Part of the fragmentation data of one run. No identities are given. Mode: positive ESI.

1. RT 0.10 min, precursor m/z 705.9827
705.9800 44
646.0140 6
645.0139 23
644.0101 100
602.0210 24

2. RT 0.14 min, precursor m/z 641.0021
602.0286 100

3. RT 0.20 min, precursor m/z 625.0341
623.0319 17
622.0287 100
558.0170 4
541.0085 2
540.0054 11
477.9904 4
475.9935 3
455.9871 2
415.9722 2
413.9768 2
393.9705 3
331.9545 2

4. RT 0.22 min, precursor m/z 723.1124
366.1079 14
365.1067 100
282.8248 10
272.7946 10
266.8477 12
264.8529 13
256.8214 10
232.8960 27
224.8637 11
222.8692 14
218.9191 13
216.9232 52
208.8925 12
206.8946 17
203.0521 27
112.8961 25
98.9205 11
96.9224 20

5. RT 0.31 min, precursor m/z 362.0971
279.0389 4
261.0276 9
243.0169 3
219.0174 5
204.0561 3
203.0528 100
201.0082 5
200.0431 4
191.0385 7
185.0420 26
182.9979 3
177.0074 3
170.9970 3
158.9966 7
155.0271 3
145.0495 4
127.0390 8
85.0288 3

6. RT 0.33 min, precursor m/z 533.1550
441.0911 10
381.0691 15
365.1059 30
362.0984 28
321.0493 13
291.0386 10
281.0714 92
279.0406 26
272.0661 22
261.0278 32
249.0284 8
219.0184 11
209.0493 38
200.0443 100
191.0386 85
182.0334 19
145.0476 10
127.0402 22

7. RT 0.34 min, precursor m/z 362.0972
279.0363 2
261.0274 6
243.0147 2
219.0182 4
204.0553 4
203.0527 100
201.0089 3
200.0436 3
191.0377 4
185.0420 26
182.9966 3
182.0332 2
170.9954 2
158.9973 5
145.0495 3
127.0393 8
97.0294 3
85.0289 5

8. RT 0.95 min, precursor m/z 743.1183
705.9738 2
623.0319 14
622.0284 100
540.0093 3
123.1010 2
122.0972 18
105.0700 15

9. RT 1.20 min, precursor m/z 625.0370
623.0317 18
622.0287 100
558.0162 4
541.0075 2
540.0059 11
477.9899 4
475.9926 2
455.9871 2
415.9733 1
413.9772 2
393.9713 2
331.9547 1

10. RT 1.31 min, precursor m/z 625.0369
623.0320 19
622.0289 100
558.0167 4
541.0104 1
540.0059 11
477.9908 4
475.9931 3
455.9876 2
415.9715 2
413.9771 1
393.9702 3
351.9604 1
331.9538 1

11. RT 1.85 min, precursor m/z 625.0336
623.0318 18
622.0287 100
558.0172 4
541.0073 1
540.0060 11
477.9895 4
475.9941 2
455.9881 2
415.9722 1
413.9771 1
393.9709 2
331.9550 1

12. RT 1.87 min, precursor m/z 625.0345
623.0314 18
622.0286 100
558.0158 4
541.0084 1
540.0059 11
477.9886 4
475.9917 2
455.9874 2
415.9713 2
413.9767 1
393.9709 3
331.9540 1

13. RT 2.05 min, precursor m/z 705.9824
705.9850 29
685.9695 6
645.0141 12
644.0092 100
622.0357 5
602.0225 12

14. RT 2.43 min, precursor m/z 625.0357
623.0315 17
622.0286 100
558.0167 4
541.0100 2
540.0060 11
477.9897 4
475.9934 3
455.9869 2
415.9729 1
413.9758 2
393.9710 2
331.9531 1

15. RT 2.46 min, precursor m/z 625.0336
623.0320 18
622.0289 100
558.0172 4
541.0093 2
540.0057 11
477.9884 4
475.9948 2
455.9877 2
415.9732 1
413.9784 2
393.9701 3
331.9545 1

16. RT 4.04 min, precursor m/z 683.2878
683.2887 100
623.0513 1
622.0322 1
545.1605 1
544.1730 1
390.1968 2
389.1947 10
318.0871 2
317.0858 21
238.0705 3
221.0600 1
220.0598 9
124.0381 1
106.0280 1
97.0294 9

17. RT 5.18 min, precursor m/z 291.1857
291.1852 100
230.1903 5
200.1324 7
187.1228 16
140.9179 4
105.0693 56
103.0564 5
91.0561 6

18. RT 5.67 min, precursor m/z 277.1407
277.1446 9
219.0571 45
202.0491 4
201.0458 100
97.0302 4

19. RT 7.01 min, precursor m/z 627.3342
627.3303 100
625.0400 25
624.0335 95
623.0292 8
622.0273 6
560.0284 6
542.0148 10
479.9930 8
467.2882 6
466.2869 18
465.2801 57
448.2801 16
447.2748 71
333.9596 5
203.0542 21
185.0397 5

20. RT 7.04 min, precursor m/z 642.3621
606.3391 9
559.3268 14
558.3177 33
540.3095 10
479.2007 5
464.2249 28
463.2197 91
367.1845 14
340.2939 27
339.2896 100
297.2032 21
287.9948 5
286.9907 51
220.0366 11
206.1010 9
188.0904 38
152.0684 7
140.0678 6

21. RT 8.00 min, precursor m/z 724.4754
721.4653 3
692.4796 2
691.4687 9
690.4772 12
676.4553 2
675.4449 3
576.3690 2
564.3540 2
563.3564 4
467.3722 3
410.1966 3
343.2205 12
341.1236 3
222.0870 2
185.0767 5
184.0739 100
125.0000 3

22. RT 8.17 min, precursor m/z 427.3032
427.3006 100
337.2046 9
319.1941 10
312.2970 5
311.2941 18

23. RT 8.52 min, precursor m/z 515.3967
512.5009 9
405.2569 13
388.2446 13
387.2413 47
351.2609 16
350.7596 43
350.2571 100
331.2169 32
313.2741 10
313.2057 41
295.1940 32
256.2628 12
240.1483 16
231.1434 67
223.0485 39
149.0134 12
131.0018 19
112.0270 20

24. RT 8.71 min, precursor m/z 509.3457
509.3470 100
321.2084 3
283.2614 16
256.2632 7

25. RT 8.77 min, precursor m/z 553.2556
553.2542 100
551.6306 5
550.6240 10
419.1841 11

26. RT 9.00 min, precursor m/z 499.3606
499.3602 100
265.1083 3
184.0724 5

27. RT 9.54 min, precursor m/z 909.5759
909.5714 30
797.6589 4
771.6475 3
605.5490 4
307.9803 10
306.9836 13
305.9808 100
303.9844 4
283.9966 6
283.0187 6
206.0668 4
104.1054 8
86.0942 5

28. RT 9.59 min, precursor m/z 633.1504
633.1508 100
361.0297 2
359.0276 2
358.0717 2
357.0673 7
356.0701 2
355.0730 4
343.0157 2
301.0639 2
300.0616 2
299.0592 1
287.0073 2
286.0083 2
285.0101 3
283.0503 2
281.0534 2
225.0612 2
223.0680 2

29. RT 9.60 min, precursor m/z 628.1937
372.1047 11
371.0977 19
359.0283 20
357.0706 18
356.0717 35
355.0703 100
341.0171 18
299.0612 29
285.0110 33
282.0535 11
281.0514 23
267.0013 16
225.0431 21
224.0655 13
223.0643 52
207.0315 12
149.0448 10
73.0487 10

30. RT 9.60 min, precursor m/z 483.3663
483.3629 100
313.2748 4
311.2902 5
283.2625 8
228.2308 11
184.8939 6

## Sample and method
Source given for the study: food metagenome
Mass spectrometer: maXis
Preparation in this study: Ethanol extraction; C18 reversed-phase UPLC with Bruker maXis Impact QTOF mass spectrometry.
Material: food
Method: C18 RP-UPLC, Bruker maXis Impact QTOF
Extract: ethanol
Data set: ONR - Human Diet - QTOF
Keywords: food
